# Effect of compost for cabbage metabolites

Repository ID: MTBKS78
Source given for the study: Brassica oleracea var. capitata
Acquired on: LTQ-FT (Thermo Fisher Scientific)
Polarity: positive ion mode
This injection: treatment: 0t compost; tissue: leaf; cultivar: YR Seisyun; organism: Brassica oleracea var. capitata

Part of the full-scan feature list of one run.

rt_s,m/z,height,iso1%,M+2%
1984,811.401,3.0e4,-,-
1984,405.201,7.7e3,-,-
1986,249.206,1.7e4,-,-
1988,382.029,2.4e4,-,-
1988,195.088,7.8e3,-,-
1991,1119.649,1.7e4,-,-
1991,189.019,8.2e3,-,-
1993,189.015,1.6e4,-,-
1997,381.035,2.9e4,-,-
1997,811.903,1.2e4,-,-
1997,188.021,7.9e3,-,-
1999,315.093,1.4e4,-,-
1999,695.464,9.7e3,-,-
1999,199.029,7.8e3,-,-
1999,540.622,7.6e3,-,-
2001,1124.601,1.2e4,-,-
2001,610.305,1.1e4,-,-
2001,726.345,1.1e4,-,-
2001,304.646,8.9e3,-,-
2003,379.044,1.1e4,-,-
2006,382.029,2.5e4,-,-
2006,223.510,9.0e3,-,-
2006,1120.658,5.3e3,-,-
2008,241.074,1.1e4,-,-
2008,811.875,8.7e3,-,-
2009,381.035,3.0e4,-,-
2009,1118.646,2.4e4,-,-
2009,726.325,1.8e4,-,-
2009,308.000,1.6e4,-,-
2009,540.955,5.9e3,-,-
2011,316.278,3.5e4,-,-
2011,188.019,2.0e4,-,-
2011,612.289,1.2e4,-,-
2011,381.027,7.5e3,-,-
2013,1495.792,1.8e4,-,-
2013,315.092,1.1e4,-,-
2013,810.347,7.6e3,-,-
2013,142.097,7.4e3,-,-
2015,117.589,1.3e4,-,-
2015,1124.722,8.9e3,-,-
2017,540.604,1.2e4,-,-
2020,117.590,9.7e3,-,-
2022,381.035,3.1e4,-,-
2022,811.440,8.7e3,-,-
2026,493.117,1.8e4,-,-
2026,224.185,1.7e4,-,-
2026,223.516,1.2e4,-,-
2028,249.206,1.8e4,-,-
2028,199.029,9.9e3,-,-
2032,382.029,2.4e4,-,-
2032,189.018,1.3e4,-,-
2032,236.187,9.3e3,-,-
2035,608.267,1.0e4,-,-
2035,142.097,9.8e3,-,-
2037,315.093,1.4e4,-,-
2037,117.590,1.3e4,-,-
2037,377.046,8.8e3,-,-
2037,304.645,8.5e3,-,-
2039,818.914,1.8e4,-,-
2039,609.235,8.9e3,-,-
2039,611.276,7.0e3,-,-
2041,309.997,1.6e4,-,-
2041,1133.740,1.4e4,-,-
2041,810.954,1.0e4,-,-
2047,304.646,1.2e4,-,-
2047,727.330,5.8e3,-,-
2047,611.263,5.6e3,-,-
2050,1126.688,1.3e4,-,-
2050,379.044,7.2e3,-,-
2052,308.000,1.8e4,-,-
2052,315.093,1.8e4,-,-
2052,189.019,9.9e3,-,-
2054,381.035,3.3e4,-,-
2054,380.037,2.0e4,-,-
2058,188.016,2.2e4,-,-
2058,249.206,1.7e4,-,-
2058,833.500,5.5e3,-,-
2060,142.097,9.2e3,-,-
2062,1132.738,2.1e4,-,-
2062,1146.751,1.5e4,-,-
2062,405.447,8.7e3,-,-
2064,189.015,1.7e4,-,-
2064,198.185,1.3e4,-,-
2064,376.021,9.1e3,-,-
2067,810.452,1.1e4,-,-
2067,236.185,1.0e4,-,-
2067,640.286,6.5e3,-,-
2069,266.233,3.5e4,-,-
2071,551.853,2.5e4,-,-
2071,235.173,8.5e3,-,-
2075,315.093,1.8e4,-,-
2075,308.000,1.5e4,-,-
2075,142.097,1.1e4,-,-
2075,235.186,6.5e3,-,-
2077,198.185,1.3e4,-,-
2079,664.490,1.5e4,-,-
2081,1104.704,1.8e4,-,-
2081,224.185,1.2e4,-,-
2081,540.604,1.1e4,-,-
2083,318.306,8.7e3,-,-
2085,382.029,2.6e4,-,-
2085,1032.529,1.4e4,-,-
2085,228.195,1.3e4,-,-
2085,198.185,1.1e4,-,-
2085,223.512,1.0e4,-,-
2085,695.464,8.8e3,-,-
2087,1020.494,2.1e4,-,-
2087,380.037,1.7e4,-,-
2087,545.944,1.4e4,-,-
2087,609.235,7.6e3,-,-
2089,640.286,1.4e4,-,-
2089,1101.735,9.8e3,-,-
2090,249.206,1.7e4,-,-
2090,224.185,1.4e4,-,-
2090,833.474,9.5e3,-,-
2092,189.018,9.4e3,-,-
2094,228.196,3.5e4,-,-
2094,541.281,3.0e4,-,-
2094,188.019,2.0e4,-,-
2094,117.589,1.3e4,-,-
2094,241.074,1.3e4,-,-
2096,308.000,2.0e4,-,-
2096,343.266,9.0e3,-,-
2096,1101.761,7.6e3,-,-
2096,189.019,7.3e3,-,-
2096,1140.591,5.1e3,-,-
2096,307.994,5.1e3,-,-
2098,405.196,1.3e4,-,-
2098,597.326,1.1e4,-,-
2100,1495.801,1.7e4,-,-
2100,117.590,1.3e4,-,-
2104,610.274,2.4e4,-,-
2104,811.439,9.1e3,-,-
2107,381.035,3.9e4,-,-
2107,315.093,2.0e4,-,-
2107,309.997,1.9e4,-,-
2107,641.270,1.6e4,-,-
2107,379.043,1.0e4,-,-
2107,304.646,9.5e3,-,-
2107,551.330,5.8e3,-,-
2109,189.018,1.2e4,-,-
2109,611.264,9.5e3,-,-
2111,1126.686,1.2e4,-,-
2111,304.646,9.0e3,-,-
2115,625.275,2.2e4,-,-
2117,1032.529,1.3e4,-,-
2117,304.636,1.1e4,-,-
2117,405.447,9.0e3,-,-
2117,378.017,7.9e3,-,-
2117,540.622,7.6e3,-,-
2119,266.232,3.7e4,-,-
2119,541.281,2.5e4,-,-
2121,382.029,2.3e4,-,-
2121,249.206,1.5e4,-,-
2121,391.284,9.9e3,-,-
2123,315.093,2.0e4,-,-
2123,309.997,1.7e4,-,-
2123,726.345,9.6e3,-,-
2123,834.404,7.4e3,-,-
2126,695.464,1.5e4,-,-
2126,812.419,1.3e4,-,-
2126,389.111,7.8e3,-,-
2128,188.019,2.0e4,-,-
2128,188.016,1.9e4,-,-
2128,308.000,1.8e4,-,-
2128,189.015,1.5e4,-,-
2128,1133.741,1.4e4,-,-
2128,241.074,1.3e4,-,-
2128,540.604,1.3e4,-,-
2128,224.186,1.2e4,-,-
2128,611.262,9.0e3,-,-
2130,607.264,3.0e4,-,-
2130,1119.766,7.8e3,-,-
2130,381.027,5.6e3,-,-
2132,810.436,1.9e4,-,-
2132,223.519,1.1e4,-,-
2132,728.366,1.0e4,-,-
2132,304.646,7.8e3,-,-
2132,810.339,7.0e3,-,-
2134,266.232,3.9e4,-,-
2134,1101.619,1.6e4,-,-
2134,810.453,1.0e4,-,-
2134,469.347,9.6e3,-,-
2136,308.000,1.9e4,-,-
2136,249.204,6.5e3,-,-
2138,818.412,2.2e4,-,-
2140,540.938,1.1e4,-,-
2140,463.130,1.1e4,-,-
2140,1101.764,8.1e3,-,-
2142,188.017,2.3e4,-,-
2142,117.590,1.2e4,-,-
2142,559.363,1.1e4,-,-
2142,811.876,8.4e3,-,-
2142,811.440,8.1e3,-,-
2145,224.185,1.5e4,-,-
2145,811.900,9.0e3,-,-
2145,608.267,8.5e3,-,-
2145,657.265,7.3e3,-,-
2145,405.200,7.3e3,-,-
2145,1124.724,6.7e3,-,-
